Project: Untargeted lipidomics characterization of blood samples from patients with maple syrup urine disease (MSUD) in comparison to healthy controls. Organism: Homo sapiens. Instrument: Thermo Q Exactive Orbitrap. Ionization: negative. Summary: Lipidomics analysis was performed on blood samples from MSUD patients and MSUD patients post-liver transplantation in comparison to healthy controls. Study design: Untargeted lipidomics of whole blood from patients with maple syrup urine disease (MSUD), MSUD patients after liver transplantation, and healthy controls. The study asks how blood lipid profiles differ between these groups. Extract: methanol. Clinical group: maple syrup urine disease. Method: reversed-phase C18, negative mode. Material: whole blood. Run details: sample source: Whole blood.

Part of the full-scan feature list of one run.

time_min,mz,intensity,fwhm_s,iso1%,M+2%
4.65,410.162,1.2e5,44,32,-
4.65,338.240,2.9e4,34,-,-
4.65,285.207,2.2e4,19,-,-
4.65,225.149,1.6e4,5,-,-
4.65,270.216,1.5e4,3,-,-
4.65,217.071,1.5e4,7,-,-
4.65,358.063,1.4e4,6,-,-
4.66,243.197,1.6e4,6,-,-
4.66,453.181,1.5e4,5,-,-
4.67,613.397,1.6e4,4,-,-
4.67,653.537,1.4e4,7,-,-
4.67,495.304,3.2e4,47,-,-
4.67,399.155,2.7e4,35,-,-
4.67,384.079,2.2e4,20,-,-
4.67,169.050,1.7e4,7,-,-
4.67,367.215,1.7e4,7,-,-
4.67,275.114,1.7e4,18,-,-
4.67,253.145,1.6e4,8,-,-
4.67,413.222,1.6e4,3,-,-
4.67,184.927,1.5e4,8,-,-
4.67,165.102,1.3e4,4,-,-
4.69,321.083,2.0e5,41,15,-
4.69,379.156,4.7e4,34,-,-
4.69,197.081,2.3e4,33,-,-
4.69,347.135,2.1e4,8,-,-
4.69,303.145,1.8e4,9,-,-
4.69,247.119,1.6e4,12,-,-
4.69,290.969,1.5e4,6,-,-
4.69,166.835,1.5e4,3,-,-
4.69,381.104,4.1e4,35,-,-
4.69,286.969,2.1e4,5,-,-
4.69,195.933,1.7e4,6,-,-
4.69,512.362,1.7e4,7,-,-
4.69,168.033,1.4e4,2,-,-
4.70,341.109,8.1e4,10,15,-
4.70,247.014,2.1e4,6,-,-
4.70,190.859,1.8e4,3,-,-
4.70,191.983,1.7e4,5,-,-
4.70,168.913,1.4e4,2,-,-
4.70,233.103,1.4e4,7,-,-
4.71,407.188,1.1e5,48,-,-
4.71,219.977,4.8e4,7,-,-
4.71,202.987,4.0e4,4,-,-
4.71,194.955,3.4e4,5,-,-
4.71,211.058,3.2e4,7,-,-
4.71,271.941,2.3e4,4,-,-
4.71,237.950,1.9e4,10,-,-
4.71,261.062,1.8e4,10,-,-
4.71,186.886,1.6e4,2,-,-
4.71,213.926,1.5e4,5,-,-
4.71,152.936,1.3e4,2,-,-
4.72,146.965,1.8e5,5,-,-
4.72,192.958,1.1e5,5,-,-
4.72,176.980,7.6e4,5,-,-
4.72,220.996,4.1e4,5,-,-
4.72,178.978,3.6e4,5,-,-
4.72,341.174,3.4e4,9,-,-
4.72,401.131,2.9e4,7,-,-
4.72,243.953,2.3e4,7,-,-
4.72,392.966,2.2e4,3,-,-
4.72,419.240,2.1e4,4,-,-
4.72,403.086,2.1e4,4,-,-
4.72,343.038,1.9e4,3,-,-
4.72,171.014,1.9e4,4,-,-
4.72,363.252,1.8e4,8,-,-
4.72,489.191,1.8e4,3,-,-
4.72,356.965,1.6e4,2,-,-
4.72,447.272,1.3e4,2,-,-
4.73,299.007,1.5e5,3,12,-
4.73,236.992,1.1e5,4,18,16
4.73,238.969,6.2e4,5,-,-
4.73,359.015,3.7e4,3,-,-
4.73,317.977,3.4e4,4,-,-
4.73,376.988,2.9e4,3,-,-
4.73,400.999,2.7e4,3,-,-
4.73,157.035,2.6e4,5,-,-
4.73,258.985,2.5e4,3,-,-
4.73,240.969,2.0e4,9,-,-
4.73,475.175,1.9e4,3,-,-
4.73,274.962,1.8e4,2,-,-
4.73,248.974,1.0e4,4,-,-
4.73,283.029,1.8e5,4,16,14
4.73,316.979,1.1e5,3,-,-
4.73,381.010,7.3e4,3,-,-
4.73,171.027,6.9e4,5,-,-
4.73,143.990,6.6e4,4,-,-
4.73,398.982,6.6e4,3,-,-
4.73,365.032,6.4e4,3,-,-
4.73,362.982,4.1e4,3,-,-
4.73,463.013,3.5e4,3,-,-
4.73,447.036,3.3e4,2,-,-
4.73,174.001,3.3e4,3,-,-
4.73,280.979,2.8e4,3,-,-
4.73,320.972,2.5e4,2,-,-
4.73,187.009,2.5e4,4,-,-
4.73,318.995,2.1e4,3,-,-
4.73,198.975,2.1e4,3,-,-
4.73,399.980,1.8e4,2,-,-
4.73,444.986,1.7e4,4,-,-
4.73,373.011,1.7e4,2,-,-
4.73,291.008,1.6e4,2,-,-
4.73,307.128,1.3e4,3,-,-
4.73,225.995,1.2e4,2,-,-
4.73,434.949,1.0e4,2,-,-
4.74,387.027,1.6e5,24,-,-
4.74,305.060,5.4e4,3,-,-
4.74,325.017,4.0e4,2,-,-
4.74,318.974,3.7e4,4,-,-
4.74,480.986,3.0e4,2,-,-
4.74,127.000,2.9e4,4,-,-
4.74,407.020,2.7e4,2,-,-
4.74,400.978,2.5e4,2,-,-
4.74,161.010,2.5e4,2,-,-
4.74,427.019,2.0e4,2,-,-
4.74,154.946,2.0e4,3,-,-
4.74,381.046,1.6e4,2,-,-
4.74,144.027,1.4e4,4,-,-
4.74,460.960,1.4e4,2,-,-
4.74,158.988,1.4e4,16,-,-
4.74,378.956,1.3e4,4,-,-
4.74,167.032,1.1e4,2,-,-
4.75,282.948,5.6e4,2,-,-
4.75,137.026,5.4e4,4,-,-
4.75,348.001,5.2e4,6,-,-
4.75,345.016,4.3e4,3,-,-
4.75,238.892,3.6e4,3,-,-
4.75,181.009,3.5e4,3,-,-
4.75,263.013,3.5e4,2,-,-
4.75,172.957,2.5e4,4,-,-
4.75,260.874,2.5e4,2,-,-
4.75,215.005,2.3e4,3,-,-
4.75,176.983,2.1e4,3,-,-
4.75,387.063,2.1e4,3,-,-
4.75,321.034,2.1e4,2,-,-
4.75,298.923,2.0e4,2,-,-
4.75,306.077,1.9e4,2,-,-
4.75,779.579,1.8e4,11,-,-
4.75,238.994,1.7e4,3,-,-
4.75,364.952,1.5e4,3,-,-
4.75,348.999,9.7e3,6,-,-
4.76,200.945,1.1e5,2,-,-
4.76,178.962,2.7e4,2,-,-
4.76,728.561,1.6e4,7,-,-
4.76,743.544,1.5e4,6,-,-
4.76,774.545,1.3e4,6,-,-
4.77,161.099,5.8e4,7,-,-
4.77,189.076,1.7e4,14,-,-
4.77,203.056,1.6e4,7,-,-
4.77,215.056,8.8e3,6,-,-
4.77,203.092,4.7e4,8,-,-
4.77,767.543,1.6e4,8,-,-
4.77,740.524,1.6e4,6,-,-
4.77,161.081,1.5e4,9,-,-
4.77,714.509,1.4e4,6,58,-
4.77,255.087,1.0e4,3,-,-
4.77,777.565,1.0e4,4,-,-
4.77,189.040,9.7e3,3,-,-
4.78,198.897,3.5e4,4,-,-
4.78,196.901,2.6e4,5,-,-
4.78,219.087,2.1e4,29,-,-
4.78,139.022,1.7e4,3,-,-
4.78,752.556,1.6e4,7,-,-
4.78,247.083,1.4e4,5,-,-
4.78,240.059,1.0e4,11,-,-
4.78,315.254,9.5e3,10,-,-
4.78,314.079,7.6e3,5,-,-
4.78,133.049,7.2e3,3,-,-
4.78,220.083,6.8e3,7,-,-
4.79,165.018,4.8e4,5,-,-
4.79,276.875,3.3e4,3,-,-
4.79,131.034,2.7e4,14,-,-
4.79,217.071,1.5e4,4,-,-
4.79,496.270,1.3e4,3,-,-
4.79,344.959,1.2e4,10,-,-
4.79,205.071,1.1e4,4,-,-
4.79,762.507,1.1e4,2,-,-
4.79,457.246,1.1e4,4,-,-
4.79,380.258,8.8e3,5,-,-
4.80,482.255,1.3e5,5,49,-
4.80,965.517,2.5e4,5,58,-
4.80,470.255,2.2e4,4,62,-
4.80,471.262,2.0e4,4,-,-
4.80,468.239,2.0e4,2,49,-
4.80,200.892,2.0e4,3,-,-
4.80,1138.287,2.0e4,3,-,-
4.80,142.943,1.3e4,6,-,-
4.80,248.080,1.3e4,5,-,-
4.80,813.474,1.1e4,2,133,-
4.80,139.075,9.8e3,8,-,-
4.80,271.155,7.8e3,5,-,-
4.80,744.141,7.8e3,2,-,-
4.80,522.238,3.8e4,5,64,-
4.80,283.281,9.6e3,12,-,-
4.80,510.238,8.7e3,3,-,-
4.80,651.521,8.6e3,5,-,-
4.81,885.551,2.4e4,5,59,-
4.81,1397.889,2.2e4,6,65,-
4.81,329.021,1.7e4,9,-,-
4.81,699.497,1.5e4,9,-,-
4.81,411.024,1.2e4,9,-,-
4.81,1395.875,1.1e4,4,104,-
4.81,177.040,1.1e4,11,-,-
4.81,695.466,8.9e3,7,-,-
4.81,368.920,7.2e3,5,-,-
4.82,836.545,9.4e4,6,51,-
4.82,786.531,3.7e4,6,60,-
4.82,809.518,1.5e4,5,-,-
4.82,701.512,1.2e4,6,-,-
4.82,760.514,9.4e3,6,-,-
4.82,426.962,6.9e3,4,-,-
4.82,812.971,6.0e3,2,-,-
4.82,788.546,1.1e5,6,45,16
4.82,673.482,2.7e4,6,36,-
4.82,832.513,2.3e4,6,52,-
4.82,671.467,2.0e4,5,41,-
4.82,762.534,1.7e4,6,-,-
4.82,352.982,8.3e3,8,-,-
4.82,201.928,6.4e3,11,-,-
4.83,838.561,8.7e4,6,48,22
4.83,834.530,8.0e4,7,50,-
4.83,247.054,1.1e4,8,-,-
4.83,376.907,8.2e3,2,-,-
4.84,286.917,1.1e4,11,-,-
4.84,262.992,8.2e3,7,-,-
4.84,239.165,8.1e3,9,-,-
4.84,163.075,7.6e3,8,-,-
4.84,282.245,7.6e3,8,-,-
4.84,281.232,7.1e3,8,-,-
4.84,272.231,6.6e3,3,-,-
4.84,161.934,5.5e3,4,-,-
4.84,207.102,5.4e3,4,-,-
4.85,305.240,8.7e3,10,-,-
4.85,763.535,8.6e3,4,-,-
4.85,332.268,6.9e3,4,-,-
4.86,808.514,2.8e4,6,-,-
4.86,744.141,7.6e3,6,-,-
4.86,745.139,6.2e3,4,-,-
4.86,205.007,6.1e3,5,-,-
4.86,287.010,5.7e3,3,-,-
4.87,192.066,7.5e3,8,-,-
4.87,281.265,5.6e3,4,-,-
4.88,334.897,6.2e3,5,-,-
4.88,142.055,5.9e3,3,-,-
4.88,162.019,6.6e3,7,-,-
4.88,438.295,6.0e3,3,-,-
4.89,298.932,7.0e3,4,-,-
4.90,225.136,7.4e3,8,-,-
4.90,256.866,6.9e3,3,-,-
4.90,134.893,1.5e5,7,-,-
4.90,201.149,9.2e3,12,-,-
4.90,319.228,7.2e3,5,-,-
4.90,191.055,6.1e3,6,-,-
4.91,169.050,5.3e3,3,-,-
4.92,179.070,6.6e3,4,-,-
4.93,286.934,7.4e3,5,-,-
4.93,141.055,6.0e3,4,-,-
4.93,229.181,5.0e3,3,-,-
4.94,225.136,6.9e3,3,-,-
4.94,180.859,6.6e3,3,-,-
4.96,310.935,6.9e3,8,-,-
4.96,196.097,6.1e3,5,-,-
